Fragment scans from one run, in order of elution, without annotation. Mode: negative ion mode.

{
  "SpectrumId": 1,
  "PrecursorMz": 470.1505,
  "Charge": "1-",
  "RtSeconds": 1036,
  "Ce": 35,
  "peakList": {"341.228": 100}
}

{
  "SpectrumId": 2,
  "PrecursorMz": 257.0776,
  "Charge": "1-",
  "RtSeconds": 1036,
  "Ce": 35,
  "peakList": {"127.939": 100}
}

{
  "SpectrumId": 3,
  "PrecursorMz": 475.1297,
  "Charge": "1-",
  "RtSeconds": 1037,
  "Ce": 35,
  "peakList": {"133.090": 17, "191.045": 8, "302.074": 7, "346.014": 7, "395.223": 8, "413.035": 13, "430.696": 10, "455.289": 17, "456.916": 100, "457.536": 10}
}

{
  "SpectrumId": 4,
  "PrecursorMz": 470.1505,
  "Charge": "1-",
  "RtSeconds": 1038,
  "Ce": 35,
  "peakList": {"179.008": 3, "341.117": 100}
}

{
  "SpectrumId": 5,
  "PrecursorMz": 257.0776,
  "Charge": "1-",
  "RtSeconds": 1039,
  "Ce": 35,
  "peakList": {"127.939": 100}
}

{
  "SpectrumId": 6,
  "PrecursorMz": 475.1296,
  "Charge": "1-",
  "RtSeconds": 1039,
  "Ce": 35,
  "peakList": {"327.934": 20, "341.139": 26, "345.234": 19, "346.146": 15, "370.988": 13, "385.101": 42, "395.034": 16, "413.095": 13, "429.026": 24, "457.042": 100}
}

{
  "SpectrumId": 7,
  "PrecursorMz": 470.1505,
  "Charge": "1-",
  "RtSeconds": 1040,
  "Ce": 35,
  "peakList": {"341.154": 100, "342.144": 23}
}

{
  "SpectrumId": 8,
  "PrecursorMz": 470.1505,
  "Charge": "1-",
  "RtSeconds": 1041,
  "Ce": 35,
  "peakList": {"341.231": 100}
}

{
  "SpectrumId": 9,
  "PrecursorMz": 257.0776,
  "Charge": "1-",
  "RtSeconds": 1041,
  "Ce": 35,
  "peakList": {"127.891": 100}
}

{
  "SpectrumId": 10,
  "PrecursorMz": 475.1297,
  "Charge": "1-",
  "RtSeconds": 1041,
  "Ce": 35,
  "peakList": {"261.258": 23, "342.244": 22, "345.355": 44, "346.088": 33, "371.117": 65, "385.192": 24, "395.061": 22, "413.093": 76, "430.530": 33, "456.765": 100}
}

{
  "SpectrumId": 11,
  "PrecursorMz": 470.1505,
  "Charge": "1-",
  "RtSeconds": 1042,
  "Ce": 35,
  "peakList": {"341.163": 100, "342.154": 15}
}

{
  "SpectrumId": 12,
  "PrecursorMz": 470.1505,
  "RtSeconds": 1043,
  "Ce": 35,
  "peakList": {"341.144": 100}
}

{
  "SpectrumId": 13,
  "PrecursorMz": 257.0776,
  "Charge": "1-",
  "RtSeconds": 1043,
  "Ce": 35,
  "peakList": {"127.937": 100}
}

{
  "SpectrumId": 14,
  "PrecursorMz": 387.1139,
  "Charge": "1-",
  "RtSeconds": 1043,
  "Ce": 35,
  "peakList": {"341.150": 100}
}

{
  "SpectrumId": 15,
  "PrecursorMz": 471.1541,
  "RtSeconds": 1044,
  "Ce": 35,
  "peakList": {"341.123": 100, "342.235": 23}
}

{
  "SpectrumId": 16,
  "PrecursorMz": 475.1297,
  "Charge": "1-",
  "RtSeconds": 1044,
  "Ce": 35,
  "peakList": {"132.946": 15, "305.860": 8, "340.981": 7, "345.145": 14, "369.101": 26, "370.947": 19, "385.198": 10, "413.170": 7, "430.723": 8, "456.897": 100}
}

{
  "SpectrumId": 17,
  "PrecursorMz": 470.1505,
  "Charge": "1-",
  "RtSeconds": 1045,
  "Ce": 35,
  "peakList": {"341.138": 100}
}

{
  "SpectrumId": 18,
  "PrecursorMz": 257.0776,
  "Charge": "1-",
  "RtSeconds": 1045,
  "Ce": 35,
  "peakList": {"127.909": 100}
}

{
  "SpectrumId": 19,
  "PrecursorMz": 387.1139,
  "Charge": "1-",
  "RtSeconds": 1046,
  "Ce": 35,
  "peakList": {"341.158": 100}
}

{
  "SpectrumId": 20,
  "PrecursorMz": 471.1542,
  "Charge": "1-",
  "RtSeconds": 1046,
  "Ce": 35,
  "peakList": {"341.192": 100, "342.200": 25}
}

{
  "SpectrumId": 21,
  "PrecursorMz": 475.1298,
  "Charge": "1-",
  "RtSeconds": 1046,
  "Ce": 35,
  "peakList": {"191.075": 22, "321.044": 41, "328.126": 22, "346.139": 39, "370.843": 19, "385.097": 51, "413.200": 18, "431.135": 20, "456.549": 100, "457.185": 54}
}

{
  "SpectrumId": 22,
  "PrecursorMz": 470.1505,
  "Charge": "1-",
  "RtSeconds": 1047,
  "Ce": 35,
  "peakList": {"341.141": 100}
}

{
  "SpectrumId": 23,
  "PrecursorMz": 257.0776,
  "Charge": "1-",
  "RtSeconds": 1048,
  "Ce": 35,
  "peakList": {"127.940": 100}
}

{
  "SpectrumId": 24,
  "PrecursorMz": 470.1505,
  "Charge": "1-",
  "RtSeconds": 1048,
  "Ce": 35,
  "peakList": {"341.157": 100, "342.218": 9}
}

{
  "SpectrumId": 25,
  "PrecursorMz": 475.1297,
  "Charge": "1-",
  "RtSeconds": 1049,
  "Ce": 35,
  "peakList": {"133.011": 15, "306.171": 15, "307.919": 23, "309.210": 14, "329.156": 9, "341.213": 16, "371.093": 8, "384.928": 15, "413.137": 7, "456.817": 100}
}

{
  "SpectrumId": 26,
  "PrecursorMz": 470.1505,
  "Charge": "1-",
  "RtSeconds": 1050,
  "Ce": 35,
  "peakList": {"341.128": 100}
}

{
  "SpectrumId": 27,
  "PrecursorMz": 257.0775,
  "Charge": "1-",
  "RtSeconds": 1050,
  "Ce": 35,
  "peakList": {"127.944": 100}
}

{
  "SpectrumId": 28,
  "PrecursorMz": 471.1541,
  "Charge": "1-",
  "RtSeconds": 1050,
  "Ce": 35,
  "peakList": {"341.140": 100, "342.212": 17}
}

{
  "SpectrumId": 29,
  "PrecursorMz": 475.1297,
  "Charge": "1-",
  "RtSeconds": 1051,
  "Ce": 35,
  "peakList": {"328.232": 34, "341.313": 77, "346.165": 48, "371.281": 70, "385.183": 90, "413.131": 96, "417.428": 49, "455.264": 36, "456.514": 100, "457.165": 75}
}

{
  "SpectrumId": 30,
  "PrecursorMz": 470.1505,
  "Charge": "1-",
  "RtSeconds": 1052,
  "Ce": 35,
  "peakList": {"341.195": 100}
}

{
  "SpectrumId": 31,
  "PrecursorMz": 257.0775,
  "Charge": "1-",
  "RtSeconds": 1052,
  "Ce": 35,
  "peakList": {"127.934": 100}
}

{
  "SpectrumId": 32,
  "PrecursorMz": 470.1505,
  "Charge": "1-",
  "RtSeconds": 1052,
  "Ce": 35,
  "peakList": {"341.146": 100, "342.201": 10}
}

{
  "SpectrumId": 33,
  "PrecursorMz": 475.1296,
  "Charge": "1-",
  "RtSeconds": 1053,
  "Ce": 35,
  "peakList": {"132.988": 22, "299.190": 15, "308.038": 20, "317.860": 16, "346.103": 39, "385.073": 46, "414.843": 25, "430.235": 20, "439.079": 17, "456.744": 100}
}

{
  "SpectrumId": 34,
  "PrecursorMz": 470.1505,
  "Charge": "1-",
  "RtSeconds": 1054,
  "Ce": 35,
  "peakList": {"341.215": 100}
}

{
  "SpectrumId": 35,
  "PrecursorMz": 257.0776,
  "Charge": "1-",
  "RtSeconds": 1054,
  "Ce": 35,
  "peakList": {"127.948": 100}
}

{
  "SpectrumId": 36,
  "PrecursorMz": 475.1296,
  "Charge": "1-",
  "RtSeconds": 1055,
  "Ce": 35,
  "peakList": {"132.890": 9, "344.259": 8, "346.224": 34, "347.067": 12, "356.044": 10, "374.156": 17, "385.211": 42, "390.246": 11, "455.521": 12, "456.857": 100}
}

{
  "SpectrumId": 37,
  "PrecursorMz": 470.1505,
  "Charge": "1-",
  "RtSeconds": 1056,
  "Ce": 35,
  "peakList": {"341.153": 100}
}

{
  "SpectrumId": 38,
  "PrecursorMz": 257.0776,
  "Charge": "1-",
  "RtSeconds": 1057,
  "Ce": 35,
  "peakList": {"127.941": 100}
}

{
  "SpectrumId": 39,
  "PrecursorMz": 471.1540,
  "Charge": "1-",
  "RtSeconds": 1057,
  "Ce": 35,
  "peakList": {"341.141": 100, "342.215": 12}
}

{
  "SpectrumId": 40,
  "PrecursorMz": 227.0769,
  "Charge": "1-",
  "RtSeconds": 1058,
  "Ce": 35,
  "peakList": {"180.977": 100}
}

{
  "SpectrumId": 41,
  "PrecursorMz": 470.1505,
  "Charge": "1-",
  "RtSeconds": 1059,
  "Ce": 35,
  "peakList": {"341.148": 100}
}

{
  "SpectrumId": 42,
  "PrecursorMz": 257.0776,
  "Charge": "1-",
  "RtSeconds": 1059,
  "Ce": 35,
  "peakList": {"128.010": 100}
}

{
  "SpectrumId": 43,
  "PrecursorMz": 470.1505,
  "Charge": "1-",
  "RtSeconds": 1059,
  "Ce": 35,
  "peakList": {"341.135": 100, "342.223": 21}
}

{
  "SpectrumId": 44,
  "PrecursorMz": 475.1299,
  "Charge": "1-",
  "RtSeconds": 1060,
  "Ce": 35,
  "peakList": {"133.118": 40, "346.120": 83, "359.921": 26, "370.961": 86, "384.129": 17, "385.067": 46, "412.961": 32, "431.170": 16, "455.197": 35, "456.884": 100}
}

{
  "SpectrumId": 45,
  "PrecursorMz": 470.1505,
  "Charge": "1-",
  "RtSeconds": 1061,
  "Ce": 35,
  "peakList": {"341.118": 100}
}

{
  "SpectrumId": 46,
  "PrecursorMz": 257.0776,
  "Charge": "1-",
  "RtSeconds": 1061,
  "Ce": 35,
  "peakList": {"127.936": 100}
}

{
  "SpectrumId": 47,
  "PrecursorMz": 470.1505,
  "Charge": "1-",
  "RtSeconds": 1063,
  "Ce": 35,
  "peakList": {"341.148": 100}
}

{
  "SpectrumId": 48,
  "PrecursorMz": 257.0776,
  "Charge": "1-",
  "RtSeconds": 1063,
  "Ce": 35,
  "peakList": {"127.956": 100}
}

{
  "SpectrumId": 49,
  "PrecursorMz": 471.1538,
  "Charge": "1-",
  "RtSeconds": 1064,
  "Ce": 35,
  "peakList": {"341.121": 100, "342.225": 9}
}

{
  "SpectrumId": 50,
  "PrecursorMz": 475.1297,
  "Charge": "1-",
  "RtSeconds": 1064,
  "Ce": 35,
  "peakList": {"133.067": 40, "301.169": 18, "309.934": 20, "345.177": 24, "345.891": 23, "369.032": 19, "385.405": 24, "428.836": 38, "455.180": 20, "457.236": 100}
}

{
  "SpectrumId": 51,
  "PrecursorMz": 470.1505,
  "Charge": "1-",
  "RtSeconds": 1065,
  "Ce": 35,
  "peakList": {"341.144": 100}
}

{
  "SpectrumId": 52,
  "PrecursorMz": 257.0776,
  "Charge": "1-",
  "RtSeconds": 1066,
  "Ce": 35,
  "peakList": {"127.920": 100}
}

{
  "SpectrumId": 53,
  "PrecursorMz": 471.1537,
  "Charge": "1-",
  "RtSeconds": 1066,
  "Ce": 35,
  "peakList": {"341.189": 100, "342.172": 19}
}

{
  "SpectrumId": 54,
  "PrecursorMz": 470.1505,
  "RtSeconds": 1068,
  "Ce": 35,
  "peakList": {"341.149": 100}
}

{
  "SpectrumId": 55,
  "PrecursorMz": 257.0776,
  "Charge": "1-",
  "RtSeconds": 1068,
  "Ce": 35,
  "peakList": {"127.907": 100}
}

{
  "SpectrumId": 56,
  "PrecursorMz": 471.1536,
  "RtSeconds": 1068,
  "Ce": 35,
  "peakList": {"341.149": 100, "342.161": 9}
}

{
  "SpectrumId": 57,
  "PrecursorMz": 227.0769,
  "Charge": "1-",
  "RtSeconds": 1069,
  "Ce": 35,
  "peakList": {"181.001": 100}
}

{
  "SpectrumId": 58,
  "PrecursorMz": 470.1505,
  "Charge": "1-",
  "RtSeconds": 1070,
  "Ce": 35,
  "peakList": {"341.230": 100}
}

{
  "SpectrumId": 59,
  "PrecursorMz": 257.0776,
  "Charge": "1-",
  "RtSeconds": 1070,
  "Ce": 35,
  "peakList": {"127.927": 100}
}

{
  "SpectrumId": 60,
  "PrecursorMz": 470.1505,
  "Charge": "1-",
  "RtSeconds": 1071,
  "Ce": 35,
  "peakList": {"341.148": 100, "342.172": 9}
}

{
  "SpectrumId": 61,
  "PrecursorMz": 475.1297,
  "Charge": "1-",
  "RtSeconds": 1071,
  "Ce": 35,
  "peakList": {"133.009": 14, "341.368": 28, "345.283": 17, "346.187": 58, "368.976": 11, "380.463": 10, "384.075": 12, "385.295": 21, "412.918": 39, "456.872": 100}
}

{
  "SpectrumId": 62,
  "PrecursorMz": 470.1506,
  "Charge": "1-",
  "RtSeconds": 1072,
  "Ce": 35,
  "peakList": {"341.150": 100}
}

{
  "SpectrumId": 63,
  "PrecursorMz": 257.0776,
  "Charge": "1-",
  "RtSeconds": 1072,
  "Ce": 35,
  "peakList": {"127.935": 100}
}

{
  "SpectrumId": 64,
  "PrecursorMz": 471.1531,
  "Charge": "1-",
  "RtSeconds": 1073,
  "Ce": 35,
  "peakList": {"341.154": 100, "342.135": 15}
}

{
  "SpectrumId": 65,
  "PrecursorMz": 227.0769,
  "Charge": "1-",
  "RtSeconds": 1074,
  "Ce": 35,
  "peakList": {"180.996": 100}
}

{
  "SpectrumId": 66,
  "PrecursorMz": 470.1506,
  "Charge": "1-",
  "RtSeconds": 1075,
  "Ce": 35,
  "peakList": {"341.211": 100}
}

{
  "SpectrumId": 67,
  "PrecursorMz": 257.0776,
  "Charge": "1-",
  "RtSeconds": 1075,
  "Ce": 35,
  "peakList": {"127.923": 100}
}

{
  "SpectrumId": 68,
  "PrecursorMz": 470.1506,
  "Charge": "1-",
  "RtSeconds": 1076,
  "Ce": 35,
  "peakList": {"341.154": 100, "342.212": 11}
}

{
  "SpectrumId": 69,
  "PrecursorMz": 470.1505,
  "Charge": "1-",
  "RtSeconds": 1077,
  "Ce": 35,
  "peakList": {"341.126": 100}
}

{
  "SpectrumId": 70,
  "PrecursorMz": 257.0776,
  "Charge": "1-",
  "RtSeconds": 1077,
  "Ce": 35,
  "peakList": {"127.928": 100}
}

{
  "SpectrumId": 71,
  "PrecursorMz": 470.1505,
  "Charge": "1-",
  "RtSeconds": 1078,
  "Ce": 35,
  "peakList": {"341.118": 100, "342.258": 13}
}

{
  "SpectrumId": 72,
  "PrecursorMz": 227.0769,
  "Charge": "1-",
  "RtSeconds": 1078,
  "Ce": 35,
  "peakList": {"180.964": 100}
}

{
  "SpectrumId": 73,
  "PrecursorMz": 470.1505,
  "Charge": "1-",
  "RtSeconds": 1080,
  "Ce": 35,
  "peakList": {"341.187": 100}
}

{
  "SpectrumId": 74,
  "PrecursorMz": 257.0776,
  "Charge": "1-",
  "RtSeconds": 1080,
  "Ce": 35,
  "peakList": {"127.925": 100}
}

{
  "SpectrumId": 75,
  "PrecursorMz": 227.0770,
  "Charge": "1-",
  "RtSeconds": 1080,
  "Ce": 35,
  "peakList": {"181.035": 100}
}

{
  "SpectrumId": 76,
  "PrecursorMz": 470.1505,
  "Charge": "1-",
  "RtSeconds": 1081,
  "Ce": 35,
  "peakList": {"341.136": 100, "342.127": 15}
}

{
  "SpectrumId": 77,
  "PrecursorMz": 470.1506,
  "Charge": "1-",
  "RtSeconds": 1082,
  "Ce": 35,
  "peakList": {"341.137": 100}
}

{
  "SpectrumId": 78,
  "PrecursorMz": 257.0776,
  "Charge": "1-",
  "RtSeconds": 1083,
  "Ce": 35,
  "peakList": {"127.931": 100}
}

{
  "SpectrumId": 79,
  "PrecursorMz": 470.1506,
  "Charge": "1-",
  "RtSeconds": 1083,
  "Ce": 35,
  "peakList": {"341.145": 100, "342.237": 17}
}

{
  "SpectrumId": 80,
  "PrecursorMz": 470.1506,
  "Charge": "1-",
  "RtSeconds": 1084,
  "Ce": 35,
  "peakList": {"341.145": 100}
}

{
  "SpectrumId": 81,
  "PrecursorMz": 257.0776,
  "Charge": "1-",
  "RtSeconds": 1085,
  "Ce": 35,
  "peakList": {"127.937": 100}
}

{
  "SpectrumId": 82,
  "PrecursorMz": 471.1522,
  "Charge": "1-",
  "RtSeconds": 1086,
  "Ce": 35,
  "peakList": {"341.149": 100, "342.202": 14, "424.923": 3}
}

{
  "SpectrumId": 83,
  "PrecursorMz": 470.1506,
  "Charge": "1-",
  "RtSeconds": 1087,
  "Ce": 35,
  "peakList": {"341.130": 100}
}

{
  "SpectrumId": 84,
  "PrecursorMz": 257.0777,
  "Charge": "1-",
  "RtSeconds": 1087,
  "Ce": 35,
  "peakList": {"127.946": 100}
}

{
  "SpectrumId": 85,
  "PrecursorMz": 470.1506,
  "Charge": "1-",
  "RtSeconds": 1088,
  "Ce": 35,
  "peakList": {"341.167": 100, "342.135": 18, "387.083": 2, "425.121": 4}
}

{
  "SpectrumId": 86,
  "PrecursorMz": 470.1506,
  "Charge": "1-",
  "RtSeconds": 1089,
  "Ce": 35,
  "peakList": {"341.132": 100}
}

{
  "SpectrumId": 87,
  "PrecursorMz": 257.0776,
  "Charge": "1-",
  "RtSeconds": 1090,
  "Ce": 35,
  "peakList": {"127.949": 100}
}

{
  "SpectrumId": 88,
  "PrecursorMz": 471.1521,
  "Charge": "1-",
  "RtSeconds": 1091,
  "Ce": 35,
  "peakList": {"341.146": 100, "342.150": 14, "387.119": 3, "425.115": 5}
}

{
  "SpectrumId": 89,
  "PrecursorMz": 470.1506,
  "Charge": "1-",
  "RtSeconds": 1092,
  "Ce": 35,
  "peakList": {"341.151": 100}
}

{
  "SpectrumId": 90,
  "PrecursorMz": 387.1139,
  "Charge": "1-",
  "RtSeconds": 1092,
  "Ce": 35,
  "peakList": {"341.129": 100}
}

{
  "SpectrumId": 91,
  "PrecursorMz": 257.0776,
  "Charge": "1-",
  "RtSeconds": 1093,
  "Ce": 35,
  "peakList": {"128.009": 100}
}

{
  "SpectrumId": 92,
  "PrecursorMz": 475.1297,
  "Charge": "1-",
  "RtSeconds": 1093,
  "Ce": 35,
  "peakList": {"133.002": 86, "295.248": 30, "382.892": 29, "385.136": 48, "399.236": 44, "428.898": 68, "430.883": 46, "437.369": 28, "455.249": 33, "456.849": 100}
}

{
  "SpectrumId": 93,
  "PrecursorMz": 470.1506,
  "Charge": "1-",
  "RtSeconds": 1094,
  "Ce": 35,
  "peakList": {"341.125": 100}
}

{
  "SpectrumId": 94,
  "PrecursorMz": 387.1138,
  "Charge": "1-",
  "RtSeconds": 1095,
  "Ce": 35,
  "peakList": {"341.146": 100}
}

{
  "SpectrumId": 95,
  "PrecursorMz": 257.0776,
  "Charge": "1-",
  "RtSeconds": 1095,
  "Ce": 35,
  "peakList": {"127.933": 100}
}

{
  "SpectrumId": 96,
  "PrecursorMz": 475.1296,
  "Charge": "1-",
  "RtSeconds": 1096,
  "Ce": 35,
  "peakList": {"133.119": 21, "294.186": 81, "329.099": 24, "346.366": 15, "371.046": 32, "398.201": 28, "429.010": 32, "431.386": 15, "454.996": 23, "457.060": 100}
}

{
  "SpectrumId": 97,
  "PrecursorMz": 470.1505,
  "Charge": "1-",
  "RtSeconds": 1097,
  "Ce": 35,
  "peakList": {"341.150": 100}
}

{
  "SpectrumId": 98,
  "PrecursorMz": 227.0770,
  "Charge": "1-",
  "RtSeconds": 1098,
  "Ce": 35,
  "peakList": {"181.062": 100}
}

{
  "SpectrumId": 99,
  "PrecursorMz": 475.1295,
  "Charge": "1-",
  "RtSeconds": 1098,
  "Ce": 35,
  "peakList": {"294.014": 100, "301.159": 25, "311.055": 34, "329.109": 25, "347.297": 35, "383.386": 31, "385.335": 38, "442.966": 35, "456.911": 32, "457.546": 34}
}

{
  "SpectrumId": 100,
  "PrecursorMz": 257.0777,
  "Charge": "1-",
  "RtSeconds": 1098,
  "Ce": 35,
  "peakList": {"127.927": 100}
}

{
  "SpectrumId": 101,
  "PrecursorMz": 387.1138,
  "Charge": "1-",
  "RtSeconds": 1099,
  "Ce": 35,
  "peakList": {"341.105": 100}
}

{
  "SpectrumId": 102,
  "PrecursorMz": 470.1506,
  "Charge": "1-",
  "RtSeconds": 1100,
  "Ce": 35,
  "peakList": {"341.140": 100}
}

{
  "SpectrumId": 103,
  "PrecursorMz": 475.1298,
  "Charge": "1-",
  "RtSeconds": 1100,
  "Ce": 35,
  "peakList": {"294.231": 90, "329.045": 30, "346.023": 49, "369.121": 23, "385.275": 35, "429.212": 29, "431.070": 37, "453.145": 55, "455.069": 43, "457.056": 100}
}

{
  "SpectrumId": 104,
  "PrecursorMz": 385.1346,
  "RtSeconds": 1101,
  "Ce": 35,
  "peakList": {"339.168": 100}
}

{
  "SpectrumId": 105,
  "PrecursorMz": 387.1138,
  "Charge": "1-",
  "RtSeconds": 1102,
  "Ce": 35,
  "peakList": {"341.144": 100}
}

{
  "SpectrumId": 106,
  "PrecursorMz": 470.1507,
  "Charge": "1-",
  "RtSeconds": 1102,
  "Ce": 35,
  "peakList": {"341.132": 100}
}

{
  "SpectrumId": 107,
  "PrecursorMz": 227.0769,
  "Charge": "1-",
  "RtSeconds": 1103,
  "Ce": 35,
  "peakList": {"181.059": 100}
}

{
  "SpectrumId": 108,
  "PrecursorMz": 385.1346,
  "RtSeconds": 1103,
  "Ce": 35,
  "peakList": {"339.145": 100}
}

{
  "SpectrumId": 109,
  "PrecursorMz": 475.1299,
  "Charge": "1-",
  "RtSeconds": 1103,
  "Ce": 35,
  "peakList": {"294.023": 100, "329.871": 15, "343.236": 18, "346.056": 30, "385.345": 40, "429.157": 43, "430.938": 37, "455.218": 56, "457.002": 39, "457.931": 19}
}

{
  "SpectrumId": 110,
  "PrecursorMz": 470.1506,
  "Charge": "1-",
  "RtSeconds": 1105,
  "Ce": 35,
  "peakList": {"341.206": 100}
}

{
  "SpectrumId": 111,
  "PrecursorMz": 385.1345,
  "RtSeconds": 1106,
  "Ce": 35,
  "peakList": {"339.133": 100}
}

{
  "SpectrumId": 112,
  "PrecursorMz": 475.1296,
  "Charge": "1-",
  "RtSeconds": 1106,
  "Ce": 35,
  "peakList": {"294.097": 100, "305.873": 15, "328.176": 16, "328.783": 21, "342.418": 15, "345.972": 21, "347.360": 16, "429.016": 41, "431.094": 13, "457.028": 77}
}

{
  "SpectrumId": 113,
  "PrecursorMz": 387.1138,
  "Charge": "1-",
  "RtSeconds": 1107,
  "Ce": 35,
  "peakList": {"341.145": 100}
}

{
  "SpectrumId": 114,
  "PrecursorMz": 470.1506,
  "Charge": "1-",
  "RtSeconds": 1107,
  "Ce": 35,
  "peakList": {"341.244": 100}
}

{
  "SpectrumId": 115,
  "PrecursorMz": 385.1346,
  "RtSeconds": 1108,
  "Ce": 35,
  "peakList": {"339.251": 100}
}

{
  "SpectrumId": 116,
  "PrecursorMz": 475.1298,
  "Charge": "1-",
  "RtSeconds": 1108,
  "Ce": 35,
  "peakList": {"292.967": 20, "294.195": 100, "299.178": 24, "346.157": 22, "385.237": 32, "395.076": 11, "428.924": 53, "430.692": 9, "455.349": 17, "457.079": 56}
}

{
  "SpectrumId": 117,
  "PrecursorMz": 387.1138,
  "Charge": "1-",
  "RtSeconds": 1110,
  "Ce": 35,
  "peakList": {"341.134": 100}
}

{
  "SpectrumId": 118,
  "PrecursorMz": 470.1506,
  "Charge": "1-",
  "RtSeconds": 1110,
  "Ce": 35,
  "peakList": {"341.206": 100}
}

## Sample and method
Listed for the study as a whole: Petroselinum crispum, blank sample
MS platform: LTQ-FT (Thermo Fisher Scientific)
This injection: tissue: root; organism: Petroselinum crispum; treatment: cultivation shelf grown; cultivar: Paramount
Dataset: LC-MS analysis of parsley
